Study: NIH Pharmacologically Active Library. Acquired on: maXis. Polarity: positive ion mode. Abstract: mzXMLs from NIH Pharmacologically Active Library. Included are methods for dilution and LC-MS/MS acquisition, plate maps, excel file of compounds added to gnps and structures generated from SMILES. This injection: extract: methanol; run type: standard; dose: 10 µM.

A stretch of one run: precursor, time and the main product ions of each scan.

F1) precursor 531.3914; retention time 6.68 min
135.8797; 0.07
140.1373; 0.07
232.7678; 0.09
250.1765; 0.08
274.9939; 0.07
275.1227; 0.07
355.7934; 0.07
393.2151; 0.07
419.9307; 0.07
420.7835; 0.07
505.9359; 0.07
515.8099; 0.08
529.2718; 0.07
531.3852; 1.00

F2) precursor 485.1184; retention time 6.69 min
180.0808; 0.59
189.1611; 0.54
227.2022; 0.54
247.9878; 0.66
248.9761; 0.90
258.9058; 0.57
262.8146; 0.90
316.2375; 1.00
328.1620; 0.62
347.2335; 0.72
355.2230; 0.54
381.2351; 0.57
452.8534; 0.67
485.1135; 0.98

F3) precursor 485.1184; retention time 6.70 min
105.0304; 0.73
163.0449; 1.00
173.1329; 0.90
206.2101; 0.78
207.0312; 0.75
214.1241; 0.75
215.1272; 0.80
230.1939; 0.81
280.0701; 0.78
288.3608; 0.75
340.1676; 0.93
383.3325; 0.76
415.0669; 0.88
478.9137; 0.76

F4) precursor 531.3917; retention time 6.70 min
93.0699; 0.13
146.1028; 0.13
149.1312; 0.18
169.0277; 0.17
179.0993; 0.16
253.9055; 0.15
268.1783; 0.16
309.2020; 0.13
321.9900; 0.15
325.7652; 0.18
406.8323; 0.17
417.1740; 0.15
427.1682; 0.16
531.3889; 1.00

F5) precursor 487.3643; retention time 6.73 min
95.0911; 0.78
128.9569; 0.78
135.0805; 0.83
169.0071; 0.72
182.0976; 1.00
187.1192; 0.74
189.1475; 0.86
215.0193; 0.76
298.1698; 0.93
338.1116; 0.78
364.1195; 0.78
375.1046; 0.79
408.1101; 0.78
431.2794; 0.84

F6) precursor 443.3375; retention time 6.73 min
98.9846; 0.12
158.9615; 0.07
171.0807; 0.07
175.0026; 0.08
190.1808; 0.07
194.2092; 0.12
233.1263; 0.08
235.1546; 0.07
238.1090; 0.09
241.1159; 0.07
265.1397; 0.09
382.2073; 0.08
440.3745; 0.11
443.3338; 1.00

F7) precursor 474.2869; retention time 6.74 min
139.0767; 0.87
162.9916; 0.70
242.9241; 0.81
244.1540; 0.87
246.1609; 0.98
247.1580; 0.91
248.9384; 0.70
251.1761; 0.87
257.8949; 0.83
286.1044; 0.79
302.1212; 0.87
322.1758; 1.00
384.1943; 0.77
411.3451; 0.72

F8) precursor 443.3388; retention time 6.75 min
191.1345; 0.16
235.0998; 0.15
235.1456; 0.15
236.0376; 0.15
246.1673; 0.14
266.9155; 0.15
293.2825; 0.15
308.6916; 0.18
310.7090; 0.15
339.6763; 0.15
369.1462; 0.16
375.2513; 0.15
404.7159; 0.20
443.3326; 1.00

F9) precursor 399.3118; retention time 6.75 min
110.0225; 0.14
119.0868; 0.17
145.0497; 0.14
187.0349; 0.18
187.0730; 0.13
224.8237; 0.17
225.8843; 0.13
231.1221; 0.15
277.1867; 0.15
318.2112; 0.21
318.3259; 0.17
328.1803; 0.13
346.0258; 0.17
399.3092; 1.00

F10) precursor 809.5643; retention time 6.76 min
148.0977; 0.30
184.8908; 0.28
226.9475; 0.32
229.1566; 0.25
289.8908; 0.27
321.1623; 0.32
332.9314; 0.28
358.8410; 0.30
368.9550; 0.27
374.3034; 0.33
386.1906; 0.35
416.7437; 0.32
488.2451; 0.32
809.5607; 1.00

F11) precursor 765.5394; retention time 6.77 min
108.0792; 0.52
178.9956; 0.84
227.0554; 0.62
264.9519; 0.59
274.1400; 0.58
321.2657; 0.58
360.9025; 0.52
373.2876; 0.53
374.3176; 1.00
380.2490; 0.71
435.0241; 0.58
498.9500; 0.60
685.4384; 0.52
762.3661; 0.68

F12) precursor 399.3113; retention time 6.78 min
150.0612; 0.88
172.9891; 0.80
188.1607; 0.82
188.7864; 0.80
227.1364; 0.76
231.1251; 1.00
252.1771; 0.92
299.2099; 0.90
301.2019; 0.80
316.1953; 0.82
318.2066; 0.82
359.7124; 0.78
387.7605; 0.94
396.4385; 0.82

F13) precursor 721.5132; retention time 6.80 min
70.0124; 0.78
184.8799; 0.78
206.8853; 1.00
358.2154; 0.88
374.3342; 0.94
390.8746; 0.78
474.9631; 0.94
491.2400; 0.73
512.3085; 0.76
530.4449; 0.88
538.9219; 0.94
551.3148; 0.73
678.4685; 0.82
711.6489; 0.75

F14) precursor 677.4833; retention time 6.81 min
133.0917; 0.06
161.0182; 0.05
198.0753; 0.05
265.0393; 0.05
344.1291; 0.06
383.1452; 0.05
412.7552; 0.05
439.2226; 0.08
448.8601; 0.06
495.2616; 0.07
514.7531; 0.06
552.3574; 0.05
601.4014; 0.05
677.4774; 1.00

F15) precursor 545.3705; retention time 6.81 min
147.0894; 0.28
170.9793; 0.25
205.1741; 0.22
213.0713; 0.24
232.0822; 0.21
252.0349; 0.21
278.1385; 0.26
294.1215; 0.23
295.0917; 0.22
332.7788; 0.21
339.2105; 0.24
400.2478; 0.23
489.2772; 0.23
545.3659; 1.00

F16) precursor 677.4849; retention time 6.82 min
139.0345; 0.09
205.1399; 0.07
217.0994; 0.06
234.9472; 0.08
275.1658; 0.06
331.2050; 0.07
360.3166; 0.07
379.3103; 0.06
443.9906; 0.08
481.2574; 0.10
495.2770; 0.17
607.3991; 0.07
667.3788; 0.07
677.4777; 1.00

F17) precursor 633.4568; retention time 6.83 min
166.0935; 0.11
220.9343; 0.08
300.0045; 0.08
327.8054; 0.08
385.2485; 0.07
429.1494; 0.09
437.2307; 0.07
469.2722; 0.07
484.2469; 0.07
621.3758; 0.09
631.3578; 0.08
631.4178; 0.10
631.8755; 0.08
633.4512; 1.00

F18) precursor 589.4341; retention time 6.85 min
52.9066; 0.08
169.2013; 0.07
183.1008; 0.07
235.1486; 0.06
259.1046; 0.06
279.3047; 0.06
286.2021; 0.06
311.9169; 0.08
393.2010; 0.07
395.7215; 0.07
545.3884; 0.07
558.1869; 0.06
576.5518; 0.07
589.4276; 1.00

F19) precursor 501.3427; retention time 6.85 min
120.9970; 0.18
131.0492; 0.20
147.0846; 0.19
156.8906; 0.15
160.0826; 0.14
169.9659; 0.21
181.1214; 0.13
240.1342; 0.14
247.2238; 0.18
300.1906; 0.18
303.1462; 0.14
449.2946; 0.21
486.5314; 0.20
501.3394; 1.00

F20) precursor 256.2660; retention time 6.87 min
102.0957; 0.53
116.1113; 1.00
117.1120; 0.43
154.1208; 0.40
166.0549; 0.45
167.1622; 0.43
183.0739; 0.33
184.1134; 0.33
198.1341; 0.44
203.0897; 0.38
211.1293; 0.38
212.1194; 0.42
212.1469; 0.36
238.1612; 0.38

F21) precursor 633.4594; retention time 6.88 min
177.1205; 0.29
253.2112; 0.22
291.2035; 0.24
296.8687; 0.20
299.1535; 0.25
325.0939; 0.22
363.1593; 0.22
393.7166; 0.20
400.8532; 0.21
469.8067; 0.22
587.3881; 0.23
630.3128; 0.21
631.4276; 0.22
633.4575; 1.00

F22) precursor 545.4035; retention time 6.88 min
197.9856; 0.08
207.0971; 0.08
212.0122; 0.10
257.0742; 0.09
274.1695; 0.08
280.1202; 0.08
295.1600; 0.07
386.9965; 0.09
440.2659; 0.07
481.2426; 0.08
483.5856; 0.08
504.8130; 0.08
527.5746; 0.07
545.4032; 1.00

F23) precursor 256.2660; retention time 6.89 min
111.1190; 0.70
115.9689; 0.76
116.1083; 0.77
117.9664; 0.88
144.0780; 0.74
151.9393; 0.74
163.0932; 0.83
167.0849; 0.80
171.1089; 0.68
174.1177; 1.00
193.8764; 0.82
199.1298; 0.70
214.1546; 0.74
214.2232; 0.68

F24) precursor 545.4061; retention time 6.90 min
120.0900; 0.05
161.9159; 0.07
166.1600; 0.05
195.9660; 0.05
261.1041; 0.05
271.2607; 0.05
290.1752; 0.04
304.8637; 0.05
336.9085; 0.05
403.2354; 0.05
503.3293; 0.06
512.0964; 0.05
526.4915; 0.04
545.4026; 1.00

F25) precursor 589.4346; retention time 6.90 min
142.9359; 0.18
147.0797; 0.25
148.1266; 0.24
149.1093; 0.20
173.0958; 0.20
184.8798; 0.23
225.1232; 0.19
267.1774; 0.22
278.1482; 0.21
295.1736; 0.20
378.3029; 0.21
576.2455; 0.20
586.3223; 0.23
589.4313; 1.00

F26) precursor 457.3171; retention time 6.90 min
140.0878; 0.17
141.0812; 0.14
171.0885; 0.13
182.8934; 0.17
206.0644; 0.17
233.1658; 0.17
246.1733; 0.16
249.1833; 0.13
283.2299; 0.13
296.1968; 0.14
375.2586; 0.13
403.1915; 0.16
454.3624; 0.17
457.3120; 1.00

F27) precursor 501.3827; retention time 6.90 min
121.0648; 0.58
122.0434; 0.67
126.1494; 0.66
133.0847; 0.66
183.0926; 0.61
226.0936; 0.81
244.1384; 0.60
250.1771; 1.00
277.0937; 0.67
298.9985; 0.57
388.1640; 0.78
490.7237; 0.55
498.3318; 0.64
499.3497; 0.69

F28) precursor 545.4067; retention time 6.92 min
72.0232; 0.15
156.1360; 0.16
174.0953; 0.16
207.0082; 0.16
291.2304; 0.16
349.1831; 0.23
355.1890; 0.15
403.9469; 0.13
487.2247; 0.16
505.3224; 0.14
515.3125; 0.17
542.3959; 0.15
543.3901; 0.13
545.4008; 1.00

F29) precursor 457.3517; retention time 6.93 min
117.0645; 0.13
139.8852; 0.13
177.1147; 0.14
224.1316; 0.11
226.7823; 0.15
230.1425; 0.13
234.9347; 0.12
255.0579; 0.11
279.1780; 0.13
305.1590; 0.12
314.2090; 0.13
341.9281; 0.12
428.5224; 0.16
457.3505; 1.00

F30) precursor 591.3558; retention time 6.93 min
101.0746; 0.27
147.0772; 0.26
239.1357; 0.24
292.9375; 0.23
307.0916; 0.32
316.0922; 0.25
336.2402; 0.28
369.7807; 0.26
400.7293; 0.23
429.5077; 0.25
476.2038; 0.27
589.3641; 0.38
589.4260; 1.00
589.5311; 0.25

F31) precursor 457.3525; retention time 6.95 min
91.0970; 0.90
134.0299; 0.76
150.9986; 0.82
190.1065; 0.82
195.0141; 0.94
199.0032; 0.82
242.1117; 0.84
246.1730; 0.80
261.1231; 0.80
310.7540; 0.86
347.1367; 0.90
389.2505; 0.78
413.3289; 1.00
421.3344; 0.86

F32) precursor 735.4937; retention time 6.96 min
168.1360; 0.16
175.9515; 0.16
221.1380; 0.20
233.1442; 0.19
297.2936; 0.20
311.2770; 0.21
368.3552; 0.17
394.2810; 0.18
458.2819; 0.20
567.2411; 0.17
662.7275; 0.16
689.4865; 0.16
715.4435; 0.16
735.4843; 1.00

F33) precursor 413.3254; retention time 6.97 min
117.9189; 0.13
123.0723; 0.22
128.9704; 0.18
133.1076; 0.14
184.8770; 0.15
203.8675; 0.16
235.1117; 0.14
251.0120; 0.14
280.2566; 0.16
282.2259; 0.13
301.1463; 0.18
406.1381; 0.17
410.2517; 0.13
413.3228; 1.00

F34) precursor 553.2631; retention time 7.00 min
115.9639; 0.15
225.0832; 0.14
229.9283; 0.13
281.0536; 0.13
283.2634; 0.14
305.8584; 0.15
311.0562; 0.16
319.9789; 0.19
328.8402; 0.15
359.7839; 0.13
419.1783; 0.18
466.7917; 0.15
551.3267; 0.18
553.2573; 1.00

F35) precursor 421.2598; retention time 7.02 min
97.0319; 0.36
111.1085; 0.42
125.0564; 0.38
153.0542; 1.00
154.0638; 0.37
195.0976; 0.38
202.8712; 0.35
213.0537; 0.30
220.0917; 0.36
221.0553; 0.32
228.0188; 0.34
254.1243; 0.42
256.1748; 0.31
271.1164; 0.32

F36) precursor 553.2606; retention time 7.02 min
116.9913; 0.46
117.9621; 0.38
119.9592; 0.38
141.0623; 0.46
268.9186; 0.52
279.7004; 0.38
349.2501; 0.45
367.4537; 0.48
394.2536; 0.52
415.9756; 0.40
459.2968; 0.37
461.1113; 0.47
466.4174; 0.44
553.2526; 1.00

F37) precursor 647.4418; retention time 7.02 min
91.9958; 0.22
186.8931; 0.22
250.1739; 0.23
344.6754; 0.18
350.2365; 0.26
421.2693; 0.34
454.9776; 0.19
487.2686; 0.27
538.5195; 0.19
604.4076; 0.19
608.4104; 0.22
620.7253; 0.19
635.7656; 0.21
647.4365; 1.00

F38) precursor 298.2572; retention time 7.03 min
115.9646; 0.28
134.0991; 0.27
143.0025; 0.36
156.0828; 0.27
158.0919; 0.29
171.1037; 1.00
184.8878; 0.29
185.1179; 0.52
201.8576; 0.34
210.9874; 0.28
212.1425; 0.54
226.1593; 0.53
253.2146; 0.33
298.2536; 0.71

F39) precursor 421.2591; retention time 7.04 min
114.8635; 0.22
131.0012; 0.19
137.9243; 0.23
139.8546; 0.24
153.0585; 1.00
154.0614; 0.23
171.0649; 0.22
185.0503; 0.30
221.2034; 0.23
290.1413; 0.26
309.1331; 0.25
317.1300; 0.23
370.8034; 0.21
419.2760; 0.28

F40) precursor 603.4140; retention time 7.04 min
117.0969; 0.87
162.9102; 0.75
180.0087; 0.78
207.9399; 1.00
278.2743; 0.78
284.1483; 0.76
362.0183; 0.73
447.3052; 0.73
457.2432; 0.75
463.3065; 0.78
467.8241; 0.78
494.2394; 0.73
503.3203; 0.73
600.7129; 0.87

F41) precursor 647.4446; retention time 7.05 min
140.0642; 0.69
155.0660; 1.00
188.1141; 0.73
198.1143; 0.81
254.8292; 0.53
288.9153; 0.53
324.1757; 0.73
348.8077; 0.61
396.8146; 0.75
442.8125; 0.77
481.2816; 0.56
516.4021; 0.58
556.8330; 0.66
619.4221; 0.67

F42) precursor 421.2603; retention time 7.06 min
73.0913; 0.12
95.0891; 0.10
101.0886; 0.12
107.0508; 0.12
113.9587; 0.11
125.0594; 0.58
135.0448; 0.14
153.0544; 1.00
155.0759; 0.12
171.0662; 0.27
227.1234; 0.11
346.1476; 0.11
361.2388; 0.14
421.2577; 0.38

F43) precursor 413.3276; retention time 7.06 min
125.0609; 0.10
133.1030; 0.12
135.0388; 0.08
153.0601; 0.11
185.9502; 0.10
271.1525; 0.08
292.3218; 0.11
297.2802; 0.11
297.8020; 0.09
326.2719; 0.10
370.1982; 0.08
381.0912; 0.09
388.7013; 0.09
413.3221; 1.00

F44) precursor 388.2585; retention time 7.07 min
54.0783; 0.28
117.0689; 0.24
147.1161; 0.30
148.1211; 0.22
149.0231; 0.56
177.0993; 0.25
205.1326; 0.32
233.1627; 0.50
244.1539; 0.22
246.1741; 1.00
247.1781; 0.22
291.0826; 0.33
381.1756; 0.30
386.3388; 0.29

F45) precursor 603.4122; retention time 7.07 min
107.9633; 0.19
129.9895; 0.29
165.0971; 0.22
246.1732; 0.19
259.9925; 0.19
319.2459; 0.20
325.2552; 0.19
353.1516; 0.21
363.2615; 0.22
374.7884; 0.21
422.8968; 0.19
465.8546; 0.25
560.8369; 0.27
603.4109; 1.00

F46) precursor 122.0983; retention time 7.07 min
103.9602; 0.18
106.0669; 1.00
107.0762; 0.43
108.0688; 0.38
122.0985; 0.24

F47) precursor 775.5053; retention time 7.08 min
233.1640; 0.43
234.1738; 0.15
245.1688; 0.14
246.1665; 0.34
284.2926; 0.14
300.8563; 0.15
305.1870; 0.22
421.2478; 0.17
437.2141; 0.15
553.2414; 0.15
674.7354; 0.17
762.9314; 0.18
773.9974; 0.18
775.4955; 1.00

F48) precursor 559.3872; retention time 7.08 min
146.1092; 0.11
176.1101; 0.09
184.8933; 0.08
188.0377; 0.13
200.8664; 0.08
219.1008; 0.08
318.7731; 0.09
319.1179; 0.08
321.9185; 0.09
331.1613; 0.07
459.8430; 0.12
499.2830; 0.08
539.1664; 0.08
559.3831; 1.00

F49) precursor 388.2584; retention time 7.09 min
119.0857; 0.14
147.1196; 0.37
150.0903; 0.14
230.1416; 0.14
233.1618; 0.55
234.1732; 0.17
246.1718; 1.00
247.1731; 0.16
274.1747; 0.14
291.0801; 0.17
301.2165; 0.28
303.2311; 0.17
319.2216; 0.22
347.1370; 0.23

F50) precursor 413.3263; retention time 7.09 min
74.9336; 0.16
125.0653; 0.19
176.1418; 0.19
189.0133; 0.28
199.9338; 0.25
202.0783; 0.20
224.1078; 0.21
230.0219; 0.27
250.9616; 0.16
313.0637; 0.25
356.2515; 0.18
370.0106; 0.22
411.4781; 0.22
413.3267; 1.00

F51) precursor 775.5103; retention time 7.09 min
205.8644; 0.08
233.1628; 0.59
234.1717; 0.12
245.1750; 0.08
246.1697; 0.31
259.1795; 0.18
260.1338; 0.10
272.1872; 0.13
302.2132; 0.12
303.2357; 0.09
448.3287; 0.08
706.7986; 0.08
708.5352; 0.08
775.5011; 1.00

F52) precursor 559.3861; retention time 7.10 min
139.0321; 0.18
187.1518; 0.24
193.8875; 0.18
221.8373; 0.20
225.8811; 0.18
250.1897; 0.19
310.3229; 0.18
324.1435; 0.18
335.2156; 0.19
340.3696; 0.18
388.7642; 0.26
402.2888; 0.23
469.3709; 0.19
559.3786; 1.00

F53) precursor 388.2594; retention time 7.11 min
147.1173; 0.39
191.1441; 0.17
205.1330; 0.31
221.1400; 0.13
233.1641; 0.69
234.1680; 0.29
246.1719; 1.00
247.1767; 0.16
260.1920; 0.16
291.0764; 0.14
301.2122; 0.16
319.2252; 0.21
347.1430; 0.25
381.1808; 0.18

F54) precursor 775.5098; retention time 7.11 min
133.0870; 0.05
136.0746; 0.05
228.1602; 0.05
233.1629; 0.35
234.1674; 0.05
246.1726; 0.54
247.1723; 0.07
260.1805; 0.05
301.2139; 0.15
306.1872; 0.05
337.3105; 0.05
498.6562; 0.06
696.6706; 0.05
775.5015; 1.00

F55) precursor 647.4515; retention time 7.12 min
155.0016; 0.07
239.0065; 0.06
246.8545; 0.06
293.1459; 0.06
301.2119; 0.06
319.1819; 0.07
335.2189; 1.00
336.2253; 0.26
336.2627; 0.08
337.2238; 0.15
388.2580; 0.08
389.2509; 0.07
470.1559; 0.06
638.0812; 0.06

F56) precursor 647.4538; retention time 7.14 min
176.0651; 0.12
177.1151; 0.12
242.1088; 0.12
335.2177; 1.00
336.2250; 0.19
336.2841; 0.13
336.3169; 0.14
337.2382; 0.32
360.7660; 0.16
371.1522; 0.14
388.2697; 0.15
395.2501; 0.13
599.5427; 0.12
602.2504; 0.12

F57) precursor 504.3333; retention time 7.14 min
121.0954; 0.41
163.1821; 0.41
190.1233; 0.37
195.0615; 0.47
207.0970; 0.37
252.1215; 0.38
333.1780; 0.37
343.2174; 0.41
388.2432; 0.41
389.7850; 0.49
422.8885; 0.44
444.3091; 0.94
502.3953; 0.51
504.3268; 1.00

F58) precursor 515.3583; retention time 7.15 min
142.9359; 0.21
165.0945; 0.24
211.0828; 0.26
245.8392; 0.21
305.0930; 0.22
314.8586; 0.26
322.1828; 0.25
335.0916; 0.26
384.2370; 0.21
387.1176; 0.30
388.7483; 0.27
400.2235; 0.21
513.5656; 0.29
515.3510; 1.00

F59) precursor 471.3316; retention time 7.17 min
129.9894; 0.22
254.8735; 0.32
274.2516; 0.22
286.2724; 0.31
300.2143; 0.22
309.2753; 0.23
314.1490; 0.39
351.3061; 0.23
368.2742; 0.32
370.2783; 0.23
426.3291; 0.28
438.2006; 0.28
468.7369; 0.36
471.3314; 1.00

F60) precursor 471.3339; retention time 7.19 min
153.0034; 0.28
163.9890; 0.32
212.0265; 0.37
217.1108; 0.46
246.1763; 0.28
254.1275; 0.38
301.1393; 0.28
301.2844; 0.34
323.3305; 0.29
331.2155; 0.41
362.0977; 0.32
388.7482; 0.30
435.1688; 0.47
471.3291; 1.00

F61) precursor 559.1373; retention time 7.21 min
134.9972; 0.20
144.9417; 0.27
162.1288; 0.24
184.8879; 0.21
204.8947; 0.20
206.1472; 0.27
211.9455; 0.21
327.9854; 0.20
359.0594; 0.21
362.1586; 0.24
364.9516; 0.29
388.7563; 0.21
479.3320; 0.22
559.1346; 1.00

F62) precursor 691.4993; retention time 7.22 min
102.0655; 0.20
200.8579; 0.16
224.8922; 0.17
235.1393; 0.17
446.0728; 0.20
519.3190; 0.22
589.8456; 0.17
591.2095; 0.16
605.3951; 0.15
621.4143; 0.15
644.4166; 0.16
688.4685; 0.17
689.4936; 0.17
691.4986; 1.00

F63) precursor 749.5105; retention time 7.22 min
156.0739; 0.19
206.1187; 0.21
246.1608; 0.20
283.2701; 0.24
286.8185; 0.25
313.1447; 0.24
348.7706; 0.20
383.2780; 0.21
434.8080; 0.20
474.4251; 0.19
571.6873; 0.22
686.7620; 0.25
705.5822; 0.23
749.5007; 1.00

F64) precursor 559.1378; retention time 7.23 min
84.9949; 0.62
135.0827; 0.61
139.0766; 0.66
152.0841; 0.77
170.0980; 0.65
191.1370; 1.00
199.1297; 0.62
203.1094; 0.65
234.1727; 0.63
255.1788; 0.65
274.1067; 0.58
287.0105; 0.62
311.3299; 0.65
390.2999; 0.79

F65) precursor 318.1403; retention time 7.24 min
91.0533; 0.25
106.0670; 0.27
114.0092; 0.64
116.1040; 0.23
131.0627; 0.24
133.1012; 0.41
134.0968; 0.24
141.0224; 1.00
161.0954; 0.78
178.1182; 0.30
245.0441; 0.25
262.1325; 0.27
274.1792; 0.24
290.1480; 0.23

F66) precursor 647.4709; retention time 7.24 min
117.0947; 0.16
153.1068; 0.17
344.2580; 0.17
368.3852; 0.14
388.7679; 0.17
423.3102; 0.15
430.2133; 0.15
441.2893; 0.15
505.3314; 0.15
508.3424; 0.15
557.3731; 0.15
561.3816; 0.28
567.2605; 0.16
647.4694; 1.00

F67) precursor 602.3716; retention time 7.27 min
121.0698; 0.23
128.8800; 0.29
147.1214; 0.29
178.1231; 0.26
185.8987; 0.24
223.0811; 0.25
228.1380; 0.40
229.1429; 0.27
247.1556; 0.29
284.1852; 0.32
292.1521; 0.27
542.3506; 0.27
546.3719; 0.26
602.3637; 1.00

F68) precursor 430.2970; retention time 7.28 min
98.9885; 0.37
159.1194; 0.27
174.0953; 0.29
194.0703; 0.38
208.9340; 0.32
246.2200; 0.27
253.0435; 0.27
299.1601; 0.28
318.1702; 0.95
319.1746; 0.29
370.2056; 0.29
387.1854; 0.38
427.3471; 0.32
430.2933; 1.00

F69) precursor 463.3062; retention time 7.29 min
109.1057; 0.48
137.0537; 0.51
218.1325; 0.46
227.8655; 0.52
270.1079; 0.54
351.1800; 0.54
379.9923; 0.81
380.3455; 0.53
406.2382; 0.47
421.2651; 0.69
439.7436; 0.75
444.3172; 0.54
460.3380; 0.47
463.3041; 1.00

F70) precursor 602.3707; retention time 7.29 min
119.0844; 0.38
171.0752; 0.36
173.1328; 0.33
196.1052; 0.35
215.0804; 0.33
292.1544; 0.34
344.1988; 0.32
416.2434; 0.33
480.5612; 0.35
491.2606; 0.34
517.3702; 0.41
519.8086; 0.36
542.3364; 1.00
578.6509; 0.42

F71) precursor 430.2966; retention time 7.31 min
133.9332; 0.43
135.0804; 0.57
142.0686; 0.44
150.0927; 0.47
158.1168; 0.57
186.0017; 0.50
228.1330; 0.41
243.2155; 0.41
273.1453; 0.54
273.2670; 0.41
298.2122; 0.49
301.2118; 0.42
320.1781; 0.41
427.3394; 1.00

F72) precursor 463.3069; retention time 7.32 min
105.0364; 0.65
107.0861; 0.72
126.9755; 0.65
137.1353; 0.75
140.0806; 0.86
172.1156; 0.95
264.1195; 0.72
294.9409; 0.91
295.1152; 0.65
301.0771; 0.74
326.8471; 1.00
337.3029; 0.74
374.3144; 0.72
421.2422; 0.70

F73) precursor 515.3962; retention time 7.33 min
118.9737; 0.23
124.0879; 0.22
153.0231; 0.26
158.8861; 0.22
182.0626; 0.25
184.8933; 0.22
217.1226; 0.22
221.1382; 0.22
273.1685; 0.25
351.3474; 0.22
454.5150; 0.21
512.3486; 0.24
512.8172; 0.24
515.3917; 1.00

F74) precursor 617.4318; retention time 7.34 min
142.9383; 0.22
145.8993; 0.21
163.9049; 0.18
193.0514; 0.26
270.9558; 0.18
282.8447; 0.20
299.1395; 0.24
338.2139; 0.26
437.3181; 0.20
571.4396; 0.20
578.2347; 0.23
613.8867; 0.22
615.0855; 0.22
617.4277; 1.00

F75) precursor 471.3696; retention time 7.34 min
121.0669; 0.10
170.1863; 0.09
174.0318; 0.10
180.1155; 0.11
241.1095; 0.09
250.0647; 0.19
269.1439; 0.10
300.2111; 0.09
306.1185; 0.14
362.1877; 0.19
363.1992; 0.14
469.3385; 0.11
469.3638; 0.09
471.3633; 1.00

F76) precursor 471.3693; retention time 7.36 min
157.0600; 0.13
174.0334; 0.17
213.1699; 0.13
237.9184; 0.15
250.0657; 0.65
251.0726; 0.17
302.1521; 0.15
306.1228; 0.48
307.1230; 0.12
341.1299; 0.14
362.1898; 0.72
363.1805; 0.12
455.7633; 0.16
471.3653; 1.00

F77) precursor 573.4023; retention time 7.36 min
165.0663; 0.15
184.8932; 0.20
205.0712; 0.13
265.2335; 0.14
303.2255; 0.16
321.9291; 0.18
329.1505; 0.17
496.2980; 0.16
538.9167; 0.14
554.2247; 0.14
569.8516; 0.14
570.3600; 0.15
570.3981; 0.16
573.3990; 1.00

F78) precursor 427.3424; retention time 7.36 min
126.0532; 0.09
177.1019; 0.08
209.1528; 0.09
222.9175; 0.09
228.1390; 0.08
246.1649; 0.10
256.1398; 0.10
257.2782; 0.09
264.1455; 0.08
298.2623; 0.09
372.9257; 0.08
380.4154; 0.08
383.3830; 0.10
427.3393; 1.00

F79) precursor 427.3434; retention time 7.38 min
123.0833; 0.14
147.1182; 0.16
150.9473; 0.17
172.1104; 0.17
187.0237; 0.13
197.9742; 0.12
223.0780; 0.12
224.9009; 0.13
283.1259; 0.16
299.2702; 0.12
302.8860; 0.14
347.3779; 0.16
387.2859; 0.13
427.3398; 1.00

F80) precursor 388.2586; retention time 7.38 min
68.0511; 0.26
147.1183; 0.40
149.0270; 1.00
178.1241; 0.30
184.9771; 0.30
233.0792; 0.27
233.1613; 0.78
234.1677; 0.54
246.1701; 0.93
247.1868; 0.43
247.2110; 0.28
260.1850; 0.43
301.2125; 0.37
381.1750; 0.27

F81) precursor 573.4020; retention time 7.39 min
109.1015; 0.21
173.1014; 0.21
175.0498; 0.27
202.1546; 0.21
272.2284; 0.22
316.3789; 0.22
317.1582; 0.20
388.2578; 0.31
464.2621; 0.24
487.3476; 0.21
557.3401; 0.21
570.3451; 0.21
571.8391; 0.22
573.4001; 1.00

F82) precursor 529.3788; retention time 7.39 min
135.1128; 0.16
137.0654; 0.14
149.1286; 0.13
175.9542; 0.14
184.8874; 0.19
225.0651; 0.16
247.1046; 0.13
259.1491; 0.15
351.2950; 0.13
382.3003; 0.14
388.7599; 0.16
408.3549; 0.14
497.6919; 0.13
529.3724; 1.00

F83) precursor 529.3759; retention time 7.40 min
140.1466; 0.11
144.0540; 0.10
150.0951; 0.09
204.0948; 0.09
207.0912; 0.11
210.1412; 0.10
285.1287; 0.11
315.2329; 0.09
324.2472; 0.09
340.2556; 0.10
356.1085; 0.10
388.2680; 0.10
526.3893; 0.09
529.3733; 1.00

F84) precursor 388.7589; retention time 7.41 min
121.0734; 0.49
147.1206; 0.79
149.0347; 0.50
151.1105; 0.53
206.1257; 0.51
231.1463; 0.77
233.1680; 1.00
246.1734; 1.00
247.1730; 0.75
288.1343; 0.49
302.2247; 0.48
319.2530; 0.49
329.1396; 0.47
386.2878; 0.47

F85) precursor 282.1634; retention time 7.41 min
107.0490; 0.28
108.0593; 0.33
120.0498; 0.34
131.0741; 0.30
135.0804; 0.28
164.1368; 0.28
180.0837; 0.28
183.0714; 0.43
195.1115; 0.32
198.0890; 0.38
224.1494; 0.29
225.0383; 0.31
226.0979; 1.00
282.1596; 0.62

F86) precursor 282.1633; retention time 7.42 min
105.0787; 0.19
107.0510; 0.30
107.0861; 0.19
120.0549; 0.36
135.0833; 0.22
145.0950; 0.20
180.0752; 0.36
183.0686; 0.25
184.0733; 0.22
184.1043; 0.21
226.0966; 1.00
233.0988; 0.19
234.9865; 0.21
282.1593; 0.31

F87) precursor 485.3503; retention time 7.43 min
142.9382; 0.31
254.1591; 0.39
257.8083; 0.35
291.0640; 0.34
304.1862; 0.43
325.2156; 0.32
337.2847; 0.39
356.1987; 0.38
406.3144; 0.31
439.3347; 0.35
461.3805; 0.32
465.2790; 0.36
483.3578; 0.35
485.3431; 1.00

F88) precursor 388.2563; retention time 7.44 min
123.0061; 0.21
149.0228; 0.32
152.1798; 0.20
184.8959; 0.24
191.1398; 0.38
230.1545; 0.20
232.1547; 0.20
233.1607; 1.00
246.1695; 0.97
247.1781; 0.44
248.1851; 0.22
259.1800; 0.24
260.1995; 0.22
319.2191; 0.36

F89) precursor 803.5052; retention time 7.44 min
233.1695; 0.20
246.1731; 0.78
247.1661; 0.21
250.1423; 0.20
329.1901; 0.19
331.2046; 0.19
334.2032; 0.22
347.1628; 0.19
350.8959; 0.22
469.9227; 0.22
507.2973; 0.28
654.9372; 0.20
662.4192; 0.21
803.4979; 1.00

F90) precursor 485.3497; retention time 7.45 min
127.1012; 0.18
156.1459; 0.27
177.0727; 0.16
190.8675; 0.23
193.9900; 0.23
222.1308; 0.26
227.2081; 0.16
241.1620; 0.20
243.7808; 0.25
383.1375; 0.17
482.2556; 0.26
483.3033; 0.19
483.3588; 0.20
485.3489; 1.00

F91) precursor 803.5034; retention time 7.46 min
193.1427; 0.17
219.1597; 0.18
234.1714; 0.19
246.1682; 0.23
248.1789; 0.19
259.1844; 0.22
260.1882; 0.18
273.2013; 0.23
324.9645; 0.19
329.2132; 0.23
389.2586; 0.18
584.3622; 0.21
778.5457; 0.18
803.4948; 1.00
